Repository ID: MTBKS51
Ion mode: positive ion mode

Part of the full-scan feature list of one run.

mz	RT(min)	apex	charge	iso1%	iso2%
399.108	3.86	1.1e3	1	27	11
237.064	3.86	7.8e2	1	21	-
160.073	3.86	5.0e2	1	17	-
595.146	3.86	3.2e2	1	27	-
877.155	3.86	2.5e2	-	-	-
193.123	3.91	5.0e2	1	14	9
524.123	3.93	1.9e2	-	-	-
207.058	3.97	8.9e2	-	-	-
404.144	3.97	6.9e2	1	22	-
225.072	3.97	5.5e2	-	-	-
440.028	3.97	2.9e2	-	-	-
441.035	3.97	2.2e2	-	-	-
208.069	3.97	1.7e2	-	-	-
425.075	3.97	1.7e2	-	-	-
411.078	3.97	1.6e2	-	-	-
795.201	3.97	1.6e2	1	39	-
665.090	3.97	1.5e2	-	-	-
418.160	3.97	1.4e2	-	-	-
611.139	3.97	3.4e2	1	25	-
207.137	4.01	1.4e2	-	-	-
492.133	4.07	9.9e2	1	28	-
595.146	4.13	3.6e2	-	-	-
113.964	4.15	1.4e2	-	-	-
595.144	4.25	4.1e3	1	35	10
433.100	4.25	6.4e2	1	28	-
648.051	4.25	1.4e2	-	-	-
235.552	4.33	2.1e2	-	-	-
235.619	4.34	1.7e2	-	-	-
236.179	4.35	5.2e2	-	-	-
160.075	4.45	3.2e2	1	14	-
237.065	4.45	3.1e2	1	17	-
399.113	4.45	3.1e2	-	-	-
207.135	4.55	2.5e2	1	20	-
440.103	4.55	1.6e2	-	-	-
225.147	4.55	1.6e2	-	-	-
933.227	4.57	1.6e2	1	56	21
579.148	4.59	4.5e3	1	36	10
433.096	4.59	2.3e3	-	-	-
434.105	4.59	6.2e2	1	23	-
528.042	4.59	1.8e2	1	28	24
1211.200	4.59	1.5e2	1	54	30
674.093	4.60	1.7e2	1	28	24
632.066	4.60	1.6e2	1	42	-
460.111	4.70	1.9e2	1	30	-
436.168	4.79	1.9e2	1	21	-
441.124	4.79	2.5e2	-	-	-
527.162	4.86	1.7e2	-	-	-
512.189	4.87	3.1e2	-	-	-
705.099	4.87	2.4e2	1	36	13
175.038	4.87	2.0e2	-	-	-
392.032	4.87	1.5e2	-	-	-
207.050	4.88	1.4e3	-	-	-
647.101	4.88	9.2e2	1	35	13
340.070	4.88	6.0e2	-	-	-
1075.119	4.88	5.4e2	1	48	35
735.059	4.88	5.2e2	1	33	27
208.070	4.88	4.6e2	-	-	-
341.077	4.88	3.0e2	1	22	-
1045.161	4.88	2.8e2	1	49	18
698.164	4.88	2.5e2	1	47	-
1415.187	4.88	2.4e2	1	64	36
1074.113	4.88	2.3e2	-	-	-
325.051	4.88	2.0e2	1	22	-
207.415	4.88	1.7e2	-	-	-
323.068	4.88	1.6e2	1	20	-
703.120	4.88	1.6e2	-	-	-
225.074	4.89	2.2e2	1	14	-
947.242	4.95	3.1e2	1	50	20
394.992	4.96	1.8e2	-	-	-
207.056	4.96	1.1e3	-	-	-
358.106	4.96	3.6e2	1	19	-
435.013	4.96	2.8e2	-	-	-
394.998	4.96	2.1e2	-	-	-
734.049	4.96	1.9e2	-	-	-
436.017	4.96	1.7e2	-	-	-
801.193	5.15	2.4e2	1	44	-
384.143	5.19	1.7e2	-	-	-
437.049	5.19	1.5e2	1	30	17
222.096	5.20	2.8e2	-	-	-
575.154	5.41	5.1e2	1	34	9
575.157	5.42	5.1e2	1	34	9
202.123	5.69	3.3e2	1	17	-
369.108	5.73	3.8e2	1	19	-
451.065	5.89	3.7e2	1	30	18
532.026	5.89	2.8e2	1	28	-
236.108	5.89	8.8e2	1	18	14
398.155	5.89	6.0e2	1	22	15
138.127	5.89	1.8e2	1	11	-
875.252	5.89	1.6e2	1	45	-
202.124	5.91	1.7e2	-	-	-
543.190	6.34	2.1e2	-	-	-
647.248	6.66	2.4e2	1	39	16
158.960	7.91	2.8e2	-	-	-
418.211	8.92	3.1e2	-	-	-
387.166	8.93	1.5e3	1	31	6
404.197	8.93	3.6e2	1	25	-
790.350	8.93	1.8e2	1	63	-
474.233	8.93	1.4e2	1	34	-
105.069	8.94	2.0e2	1	12	-
614.465	14.16	1.4e2	-	-	-
